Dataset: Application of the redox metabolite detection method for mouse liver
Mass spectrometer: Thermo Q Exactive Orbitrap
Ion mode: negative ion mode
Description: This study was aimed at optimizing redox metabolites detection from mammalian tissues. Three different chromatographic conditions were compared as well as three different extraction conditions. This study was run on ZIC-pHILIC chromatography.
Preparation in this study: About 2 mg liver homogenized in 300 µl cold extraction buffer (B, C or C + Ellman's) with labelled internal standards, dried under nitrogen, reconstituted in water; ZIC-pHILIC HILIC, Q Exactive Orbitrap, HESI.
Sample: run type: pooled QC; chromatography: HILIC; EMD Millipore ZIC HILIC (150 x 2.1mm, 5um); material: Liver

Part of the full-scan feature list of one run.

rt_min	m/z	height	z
9.69	232.925	7.7e4	-
9.69	93.019	3.4e4	-
9.69	74.025	3.2e4	-
9.69	373.940	2.1e4	-
9.69	315.081	1.8e4	-
9.69	337.063	1.6e4	-
9.69	137.987	1.5e4	-
9.69	270.252	1.5e4	-
9.69	190.919	1.5e4	-
9.72	276.932	3.4e4	-
9.72	194.940	2.8e4	-
9.72	163.113	2.3e4	-
9.72	173.118	1.8e4	-
9.72	292.891	1.6e4	-
9.72	288.887	1.6e4	-
9.72	163.077	1.6e4	-
9.72	251.165	1.5e4	-
9.72	184.002	1.5e4	-
9.74	353.201	1.7e4	-
9.74	236.031	3.2e4	-
9.74	569.003	2.8e4	-
9.74	247.094	2.4e4	-
9.74	174.041	2.2e4	-
9.74	250.948	1.9e4	-
9.74	169.098	1.8e4	-
9.74	259.977	1.7e4	-
9.76	306.986	9.4e4	-
9.76	257.982	5.6e4	-
9.76	286.060	4.7e4	-
9.76	351.058	2.9e4	-
9.76	426.938	1.9e4	-
9.77	547.019	8.9e4	1
9.77	141.019	2.0e4	-
9.77	166.051	1.6e4	-
9.77	247.170	1.5e4	-
9.77	423.031	1.5e4	-
9.79	93.019	3.3e4	-
9.79	156.030	3.3e4	-
9.79	278.529	2.8e4	-
9.79	542.007	2.6e4	-
9.79	139.015	1.6e4	-
9.79	310.902	1.6e4	-
9.79	119.050	1.6e4	-
9.81	580.048	4.3e4	1
9.82	506.055	2.4e4	-
9.82	527.033	2.1e4	-
9.82	197.155	2.0e4	-
9.82	963.093	2.0e4	-
9.82	244.033	2.0e4	-
9.82	123.009	1.9e4	-
9.82	306.898	1.9e4	-
9.82	133.034	1.9e4	-
9.82	142.051	1.8e4	-
9.82	541.003	1.8e4	-
9.82	562.987	1.7e4	-
9.84	96.977	9.2e4	-
9.84	160.062	5.9e4	-
9.84	526.040	3.1e4	-
9.84	125.097	2.1e4	-
9.84	137.041	1.7e4	-
9.84	194.005	1.6e4	-
9.87	257.982	7.8e4	-
9.87	177.029	5.9e4	-
9.87	286.060	5.2e4	-
9.87	154.012	3.9e4	-
9.87	253.002	3.4e4	-
9.87	309.174	3.2e4	-
9.87	251.024	3.1e4	-
9.87	174.089	2.3e4	-
9.87	182.010	2.3e4	-
9.87	213.982	2.3e4	-
9.87	122.985	2.3e4	-
9.87	675.073	2.2e4	-
9.87	288.939	2.1e4	-
9.87	697.055	1.8e4	-
9.87	416.948	1.7e4	-
9.87	269.212	1.6e4	-
9.87	173.046	1.6e4	-
9.87	272.955	1.6e4	-
9.89	364.991	2.5e4	-
9.89	367.052	5.8e4	-
9.89	446.034	4.7e4	1
9.89	199.983	4.1e4	-
9.89	347.039	3.2e4	-
9.89	141.056	2.9e4	-
9.89	131.083	2.7e4	-
9.89	294.180	2.4e4	-
9.89	320.357	2.3e4	-
9.89	112.999	2.2e4	-
9.89	96.009	2.1e4	-
9.89	187.061	2.1e4	-
9.89	354.073	2.0e4	-
9.89	170.997	1.9e4	-
9.89	338.963	1.9e4	-
9.89	94.984	1.9e4	-
9.89	431.031	1.6e4	-
9.89	420.883	1.5e4	-
9.91	232.968	3.8e4	-
9.92	248.946	7.6e4	-
9.92	248.984	6.9e4	-
9.92	210.987	4.3e4	-
9.92	162.960	4.0e4	-
9.92	326.962	3.1e4	-
9.92	354.911	3.0e4	-
9.92	211.134	2.8e4	-
9.92	402.949	2.4e4	-
9.92	363.034	2.2e4	-
9.92	133.066	2.0e4	-
9.92	304.115	1.9e4	-
9.92	139.077	1.5e4	-
9.95	226.964	7.3e4	-
9.95	254.963	6.9e4	-
9.95	386.985	6.8e4	-
9.95	408.967	3.8e4	-
9.95	300.049	3.7e4	-
9.95	320.935	3.4e4	-
9.95	212.963	3.0e4	-
9.95	430.948	2.4e4	-
9.95	208.962	2.2e4	-
9.95	183.968	2.2e4	-
9.95	119.050	2.1e4	-
9.95	114.020	2.0e4	-
9.95	166.044	1.7e4	-
9.95	558.999	1.6e4	-
9.97	214.970	7.8e4	-
9.97	211.001	2.4e4	-
9.97	390.982	2.3e4	-
9.97	314.918	2.2e4	-
9.97	86.025	2.1e4	-
9.97	167.038	2.1e4	-
9.97	274.980	2.1e4	-
9.97	149.061	1.8e4	-
9.97	380.967	1.7e4	-
9.97	262.153	1.6e4	-
9.97	163.077	1.5e4	-
10.00	298.953	3.0e4	-
10.00	252.955	2.5e4	-
10.00	225.186	2.3e4	-
10.00	290.967	2.1e4	-
10.00	272.961	1.9e4	-
10.00	201.077	1.6e4	-
10.03	93.019	4.3e4	-
10.03	103.004	2.7e4	-
10.03	254.015	2.5e4	-
10.03	116.035	2.3e4	-
10.03	162.093	1.9e4	-
10.03	495.042	1.8e4	-
10.03	466.002	1.6e4	-
10.07	448.005	6.2e4	-
10.07	164.057	4.3e4	-
10.07	116.080	3.5e4	-
10.07	130.999	3.0e4	-
10.07	469.987	2.2e4	-
10.07	629.062	1.6e4	-
10.07	463.969	1.6e4	-
10.11	96.977	7.6e4	-
10.11	130.023	4.8e4	-
10.11	366.993	4.0e4	-
10.11	152.035	2.9e4	-
10.11	280.023	2.6e4	-
10.11	123.056	2.6e4	-
10.11	166.015	2.0e4	-
10.11	286.970	1.7e4	-
10.11	154.960	1.6e4	-
10.11	644.025	1.5e4	-
10.12	607.078	8.4e4	1
10.12	628.059	7.7e4	-
10.12	303.035	3.8e4	-
10.14	487.100	7.6e4	1
10.14	111.020	5.1e4	-
10.14	203.067	3.3e4	-
10.14	86.025	2.2e4	-
10.14	185.057	2.1e4	-
10.14	227.129	1.9e4	-
10.14	388.975	1.7e4	-
10.16	672.022	1.9e4	-
10.18	152.981	8.0e4	-
10.18	209.030	6.8e4	-
10.18	148.033	5.0e4	-
10.18	428.027	4.5e4	1
10.18	192.973	3.8e4	-
10.18	650.041	3.7e4	-
10.18	213.002	2.2e4	-
10.18	357.104	2.1e4	-
10.18	207.139	1.9e4	-
10.18	77.970	1.7e4	-
10.18	223.077	1.6e4	-
10.21	252.994	2.6e4	-
10.21	168.991	2.4e4	-
10.21	318.966	2.3e4	-
10.21	107.934	2.2e4	-
10.21	197.155	2.1e4	-
10.21	169.098	1.9e4	-
10.21	126.020	1.6e4	-
10.21	120.046	1.5e4	-
10.25	94.993	3.9e4	-
10.25	123.045	2.0e4	-
10.25	310.902	1.6e4	-
10.29	298.937	1.7e4	-
10.29	145.087	1.6e4	-
